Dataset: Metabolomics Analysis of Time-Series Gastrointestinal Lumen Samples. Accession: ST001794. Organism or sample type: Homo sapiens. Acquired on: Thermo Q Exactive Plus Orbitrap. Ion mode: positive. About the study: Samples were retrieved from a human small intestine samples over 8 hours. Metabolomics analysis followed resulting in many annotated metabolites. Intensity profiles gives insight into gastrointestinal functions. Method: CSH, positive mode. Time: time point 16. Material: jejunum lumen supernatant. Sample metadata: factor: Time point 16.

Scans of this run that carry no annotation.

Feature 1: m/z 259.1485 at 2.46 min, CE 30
(87.9712, 1000) (149.8480, 955) (105.0849, 954) (213.9526, 936)

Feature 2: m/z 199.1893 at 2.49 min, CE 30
(199.1895, 1000) (74.0966, 11) (83.0858, 8)

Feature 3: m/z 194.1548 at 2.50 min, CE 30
(194.1547, 1000) (135.0445, 56) (98.0602, 9)

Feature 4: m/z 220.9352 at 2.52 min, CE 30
(90.9769, 1000) (202.5826, 30) (142.9966, 29)

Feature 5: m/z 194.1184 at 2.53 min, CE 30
(194.1200, 1000) (135.0445, 315) (98.0601, 66)

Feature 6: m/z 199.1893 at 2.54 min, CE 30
(199.1895, 1000) (74.0966, 8)

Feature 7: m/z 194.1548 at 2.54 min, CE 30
(194.1547, 1000) (135.0445, 54) (98.0601, 11)

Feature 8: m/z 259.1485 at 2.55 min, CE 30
(198.8219, 1000) (243.6746, 271) (76.8768, 260) (100.2053, 253) (151.7635, 237)

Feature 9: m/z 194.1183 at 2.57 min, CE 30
(194.1210, 1000) (135.0446, 359) (98.0602, 81)

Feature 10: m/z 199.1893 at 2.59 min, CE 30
(199.1894, 1000) (74.0966, 9) (83.0857, 7)

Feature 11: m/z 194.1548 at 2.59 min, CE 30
(194.1546, 1000) (135.0446, 56) (98.0602, 9)

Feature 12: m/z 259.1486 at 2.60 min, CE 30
(201.0827, 1000) (142.8108, 828) (92.9631, 734)

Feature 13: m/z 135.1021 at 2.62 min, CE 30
(122.8839, 1000)

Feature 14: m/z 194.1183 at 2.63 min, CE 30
(194.1204, 1000) (135.0446, 300) (98.0602, 70)

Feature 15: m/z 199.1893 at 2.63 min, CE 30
(199.1894, 1000) (74.0966, 10) (100.0757, 7)

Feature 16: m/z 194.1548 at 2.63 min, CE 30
(194.1546, 1000) (135.0444, 55) (98.0603, 8)

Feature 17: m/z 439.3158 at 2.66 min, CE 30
(439.3158, 1000) (288.7541, 25) (259.8011, 24) (209.0089, 24)

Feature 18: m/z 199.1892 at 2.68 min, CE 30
(199.1894, 1000) (74.0967, 11) (83.0857, 8)

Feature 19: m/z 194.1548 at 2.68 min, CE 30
(194.1546, 1000) (135.0446, 52) (98.0603, 10)

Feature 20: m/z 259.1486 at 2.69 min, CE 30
(126.0605, 1000) (164.9769, 854) (120.0310, 845)

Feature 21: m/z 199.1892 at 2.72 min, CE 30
(199.1894, 1000) (74.0966, 11)

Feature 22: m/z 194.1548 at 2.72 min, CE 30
(194.1546, 1000) (135.0444, 51) (98.0604, 10)

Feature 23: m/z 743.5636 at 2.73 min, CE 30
(743.5634, 1000) (405.2785, 17) (185.8815, 11) (461.3081, 10)

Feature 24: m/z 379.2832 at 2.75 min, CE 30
(379.2834, 1000)

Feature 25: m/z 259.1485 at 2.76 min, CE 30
(200.4225, 1000) (106.1742, 336) (87.8501, 320) (106.1653, 300) (184.2674, 296) (100.4667, 285)

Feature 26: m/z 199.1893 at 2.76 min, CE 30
(199.1894, 1000) (74.0967, 9)

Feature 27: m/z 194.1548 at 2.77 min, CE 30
(194.1546, 1000) (135.0445, 49)

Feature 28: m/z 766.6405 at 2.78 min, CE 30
(725.2993, 1000) (103.8079, 921) (165.1042, 827) (102.5512, 797) (136.2996, 772) (107.5617, 744) (78.3533, 735)

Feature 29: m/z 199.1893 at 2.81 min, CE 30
(199.1895, 1000) (74.0967, 12) (100.0761, 7)

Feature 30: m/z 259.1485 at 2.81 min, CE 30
(201.0932, 1000) (228.0998, 734) (202.1983, 683) (217.8977, 667)

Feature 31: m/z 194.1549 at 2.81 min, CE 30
(194.1547, 1000) (135.0446, 51) (98.0602, 9)

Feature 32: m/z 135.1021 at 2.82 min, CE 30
(73.0650, 1000)

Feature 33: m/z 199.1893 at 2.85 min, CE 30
(199.1895, 1000) (74.0967, 10) (100.0763, 6)

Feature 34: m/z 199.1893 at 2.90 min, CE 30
(199.1894, 1000) (74.0965, 11)

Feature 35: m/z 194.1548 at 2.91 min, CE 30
(194.1547, 1000) (135.0447, 49) (98.0602, 10)

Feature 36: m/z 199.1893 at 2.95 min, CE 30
(199.1894, 1000) (74.0967, 14) (83.0857, 6)

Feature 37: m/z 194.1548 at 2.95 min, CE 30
(194.1547, 1000) (135.0444, 47) (98.0603, 9)

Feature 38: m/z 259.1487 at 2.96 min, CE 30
(140.1950, 1000) (101.2922, 956) (111.7546, 825) (95.5598, 800)

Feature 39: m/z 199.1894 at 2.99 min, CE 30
(199.1895, 1000) (74.0968, 11)

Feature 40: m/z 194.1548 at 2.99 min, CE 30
(194.1547, 1000) (135.0446, 54) (98.0602, 8)

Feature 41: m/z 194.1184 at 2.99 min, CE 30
(194.1207, 1000) (135.0445, 331) (98.0604, 76)

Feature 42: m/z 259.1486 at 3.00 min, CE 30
(241.1485, 1000) (111.9649, 939) (234.0549, 885) (85.8767, 770)

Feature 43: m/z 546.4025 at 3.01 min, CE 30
(196.7826, 1000) (159.0661, 360) (406.7667, 244) (422.8312, 181)

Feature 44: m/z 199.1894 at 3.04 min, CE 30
(199.1894, 1000) (74.0965, 7) (100.0754, 5)

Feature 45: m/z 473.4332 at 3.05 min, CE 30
(88.1124, 1000) (71.0857, 55)

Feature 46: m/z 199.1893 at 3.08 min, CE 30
(199.1894, 1000) (74.0966, 9) (83.0858, 6)

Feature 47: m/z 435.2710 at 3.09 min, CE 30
(367.2836, 1000) (90.9769, 677) (420.4245, 35) (283.3004, 33)

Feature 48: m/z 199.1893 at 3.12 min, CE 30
(199.1894, 1000) (74.0965, 9) (83.0856, 6)

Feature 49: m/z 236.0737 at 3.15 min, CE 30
(219.0486, 1000) (104.0710, 443) (141.0012, 208) (236.0727, 192) (95.0492, 59)

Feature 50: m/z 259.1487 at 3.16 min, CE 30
(202.5813, 1000) (191.5075, 969) (120.2684, 835) (254.5147, 820) (84.8321, 775) (250.9610, 707)

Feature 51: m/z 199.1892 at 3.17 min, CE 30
(199.1894, 1000) (74.0965, 10) (83.0856, 6)

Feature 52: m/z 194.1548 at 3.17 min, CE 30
(194.1547, 1000) (135.0445, 47) (98.0604, 9) (84.0445, 7)

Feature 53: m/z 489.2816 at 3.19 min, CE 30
(421.2938, 1000) (90.9770, 236)

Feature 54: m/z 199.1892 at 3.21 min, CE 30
(199.1894, 1000) (74.0966, 7)

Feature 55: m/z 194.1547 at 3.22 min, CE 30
(194.1546, 1000) (135.0445, 38) (98.0602, 11) (104.0707, 7)

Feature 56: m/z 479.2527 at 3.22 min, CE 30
(80.9481, 1000) (88.1124, 183) (421.2915, 78) (89.1158, 38)

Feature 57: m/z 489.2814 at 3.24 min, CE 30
(421.2935, 1000) (90.9770, 231)

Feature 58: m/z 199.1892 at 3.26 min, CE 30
(199.1894, 1000) (74.0965, 10)

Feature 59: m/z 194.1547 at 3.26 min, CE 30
(194.1547, 1000) (135.0445, 37) (98.0603, 10)

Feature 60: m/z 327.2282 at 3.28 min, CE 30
(327.2283, 1000) (98.9846, 9)
